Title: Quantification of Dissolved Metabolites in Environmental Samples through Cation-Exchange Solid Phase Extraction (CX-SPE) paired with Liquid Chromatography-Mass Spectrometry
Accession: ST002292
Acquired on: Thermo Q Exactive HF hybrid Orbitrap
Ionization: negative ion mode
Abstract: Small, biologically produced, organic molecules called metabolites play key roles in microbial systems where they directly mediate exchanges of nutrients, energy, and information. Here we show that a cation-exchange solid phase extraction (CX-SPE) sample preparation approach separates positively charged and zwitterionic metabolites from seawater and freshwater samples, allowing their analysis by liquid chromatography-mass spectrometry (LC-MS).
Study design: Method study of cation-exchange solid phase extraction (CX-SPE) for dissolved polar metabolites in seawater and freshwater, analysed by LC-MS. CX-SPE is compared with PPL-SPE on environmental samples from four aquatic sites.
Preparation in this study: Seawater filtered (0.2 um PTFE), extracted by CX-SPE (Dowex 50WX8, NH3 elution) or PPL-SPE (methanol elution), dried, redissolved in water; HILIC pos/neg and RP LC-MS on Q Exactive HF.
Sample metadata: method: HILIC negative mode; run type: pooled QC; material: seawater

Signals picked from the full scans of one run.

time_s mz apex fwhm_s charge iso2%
739 91.029 5.1e5 5 - -
748 229.018 7.4e5 17 1 -
748 91.029 7.4e5 18 - -
748 120.056 4.9e5 115 - -
749 80.964 5.6e5 87 - -
750 61.987 2.2e6 162 - -
750 116.928 4.3e5 9 - -
760 353.150 3.8e6 11 1 2
761 352.147 5.5e5 11 - -
761 389.127 3.9e5 11 - -
769 61.001 4.0e5 22 - -
770 147.029 6.2e5 46 - -
773 121.044 8.3e6 9 1 1
773 77.054 6.4e5 9 - -
773 73.028 5.0e5 13 - -
774 117.018 5.4e6 10 1 -
775 91.029 7.7e5 25 - -
776 171.016 7.8e5 10 1 3
784 116.928 5.1e5 13 - -
787 188.939 3.9e5 193 - -
799 228.932 5.8e5 160 - -
799 122.967 4.0e5 260 - -
802 103.003 6.4e5 13 1 -
815 165.019 9.4e5 39 1 -
816 133.013 3.9e6 26 1 -
820 91.029 7.0e5 38 - -
820 81.045 3.7e5 125 - -
832 80.964 6.1e5 37 - -
832 162.960 5.7e5 162 - -
839 91.029 8.8e5 63 1 -
839 105.045 3.9e5 78 - -
841 100.985 5.7e5 476 - -
844 116.928 6.0e5 4 - -
846 122.035 3.9e5 11 - -
846 200.986 3.8e5 13 1 -
852 122.035 3.7e5 5 - -
853 95.979 6.7e5 90 - -
871 105.045 4.5e5 37 - -
871 122.035 3.9e5 14 - -
872 61.001 4.7e5 5 - -
874 200.986 2.6e7 11 1 4
874 99.989 4.9e6 11 1 -
874 155.988 1.8e6 11 1 5
874 222.968 5.5e5 12 1 -
885 288.950 4.3e5 22 - -
890 88.987 8.0e6 19 1 1
890 210.972 3.8e5 23 - -
894 122.035 4.3e5 15 - -
895 91.029 7.8e5 11 - -
896 131.036 5.6e5 25 - -
897 61.001 6.3e5 28 - -
899 138.970 1.1e7 9 1 5
899 61.995 5.5e6 104 - -
899 62.996 4.7e6 621 1 -
899 79.956 1.2e6 11 - -
900 194.927 1.7e7 7 - -
900 216.910 1.7e6 14 - -
900 97.958 1.1e6 9 - -
900 90.009 5.0e5 4 - -
901 96.959 1.3e8 10 1 5
901 118.941 3.9e6 14 - -
901 196.923 1.6e6 7 - -
901 61.987 1.4e6 7 - -
901 61.001 6.2e5 6 - -
901 61.996 4.8e5 18 - -
903 174.937 1.4e6 10 - -
904 252.915 8.0e5 8 - -
913 61.987 1.4e6 10 - -
917 216.981 5.8e5 13 1 -
919 122.035 4.3e5 23 1 -
920 172.958 1.2e6 94 - -
920 154.947 4.3e5 88 - -
925 91.029 9.4e5 42 - -
925 121.051 5.8e5 114 1 -
925 134.035 4.8e5 77 - -
925 122.035 4.5e5 5 - -
926 96.976 4.2e5 69 - -
929 95.979 5.5e5 36 - -
929 61.987 1.5e6 51 - -
932 122.035 4.5e5 15 - -
941 173.009 1.7e6 10 1 -
941 129.019 5.6e5 10 1 -
975 92.024 6.6e5 111 - -
975 122.035 5.7e5 20 - -
975 80.964 5.6e5 160 - -
976 118.941 3.8e5 38 - -
978 61.987 1.3e6 24 - -
978 191.020 7.5e5 150 - -
978 117.018 5.6e5 13 - -
987 122.035 4.6e5 21 1 -
988 194.906 6.4e5 80 - -
989 116.928 1.2e6 83 - -
993 61.987 1.3e6 20 - -
1013 122.035 4.3e5 5 - -
1022 135.944 1.2e6 86 - -
1022 137.940 5.0e5 76 - -
1023 80.964 6.1e5 98 - -
1023 122.035 4.3e5 12 - -
1031 122.035 4.7e5 7 - -
1033 61.987 1.3e6 31 - -
1039 122.035 4.2e5 6 - -
1046 120.056 6.0e5 154 - -
1046 122.035 5.7e5 11 - -
1046 95.979 4.8e5 50 - -
1046 107.024 3.7e5 34 - -
1053 61.987 1.3e6 35 - -
1053 61.001 4.5e5 53 - -
1071 122.035 4.7e5 22 - -
1074 122.035 5.4e5 13 - -
1074 98.024 3.9e5 93 - -
1074 123.056 3.8e5 183 1 -
1084 61.987 1.3e6 22 - -
1096 92.024 6.4e5 78 - -
1096 120.056 6.1e5 59 - -
1096 122.035 5.5e5 18 - -
1099 95.979 5.1e5 28 - -
1110 107.024 4.2e5 55 - -
1111 61.987 1.3e6 19 - -
1111 80.964 4.6e5 21 - -
1113 120.056 6.7e5 9 - -
1128 61.987 1.2e6 12 - -
1144 61.001 4.1e5 46 - -
1145 124.051 4.0e5 72 - -
1146 68.013 8.1e5 56 - -
1146 120.056 7.3e5 38 - -
1146 121.051 7.3e5 35 1 -
1146 82.029 6.7e5 19 - -
1147 61.987 1.4e6 24 - -
1147 86.024 4.3e5 88 - -
1147 98.024 4.3e5 125 - -
1147 101.060 3.8e5 402 - -
1148 122.035 8.7e5 18 - -
1148 90.009 4.3e5 19 - -
1158 61.987 1.3e6 17 - -
1171 120.056 7.0e5 22 - -
1175 61.987 1.2e6 11 - -
1181 80.964 5.0e5 16 - -
1188 61.987 1.2e6 11 - -
1188 95.979 5.2e5 170 - -
1190 204.989 4.3e5 13 2 -
1198 122.035 8.0e5 20 - -
1198 124.051 4.1e5 45 - -
1207 61.001 3.9e5 36 - -
1209 61.987 1.3e6 8 - -
1215 94.992 6.1e5 336 - -
1223 61.987 1.3e6 26 - -
1242 82.040 6.0e5 227 - -
1244 61.987 1.2e6 7 - -
1244 61.001 3.9e5 70 - -
1246 228.932 6.2e5 283 - -
1250 61.987 1.2e6 9 - -
1253 106.040 8.1e6 163 - -
1253 107.035 3.0e6 132 - -
1253 132.056 1.8e6 163 1 2
1253 91.029 1.6e6 133 - -
1253 145.051 1.3e6 132 1 -
1253 122.035 1.0e6 81 - -
1253 148.051 1.0e6 106 1 -
1253 136.051 1.0e6 105 - -
1253 131.036 8.9e5 131 1 -
1253 134.035 8.8e5 106 - -
1253 163.062 8.4e5 105 1 -
1253 120.056 8.4e5 100 1 -
1253 121.051 8.2e5 115 - -
1253 105.045 7.5e5 133 - -
1253 82.029 7.5e5 105 - -
1253 130.040 6.9e5 133 - -
1253 157.051 5.5e5 132 - -
1253 171.067 5.4e5 150 - -
1253 133.051 5.3e5 113 1 -
1253 98.024 5.2e5 65 - -
1253 175.062 4.9e5 133 1 -
1253 124.051 4.5e5 74 - -
1253 121.040 4.4e5 106 - -
1253 162.067 4.0e5 130 - -
1254 109.040 3.0e6 162 1 -
1254 92.024 9.6e5 106 - -
1254 81.045 6.7e5 106 - -
1258 101.060 4.0e5 110 - -
1262 118.040 7.4e5 133 - -
1262 150.067 5.6e5 105 - -
1262 123.056 5.0e5 200 1 -
1262 110.035 4.9e5 133 - -
1262 159.067 4.8e5 133 - -
1262 107.043 4.2e5 133 - -
1280 61.987 1.2e6 16 - -
1281 80.964 4.7e5 35 - -
1281 101.060 3.8e5 24 - -
1284 61.987 1.2e6 7 - -
1284 120.056 7.4e5 10 - -
1284 162.960 6.0e5 373 - -
1285 100.985 6.4e5 234 - -
1288 122.967 3.8e5 221 - -
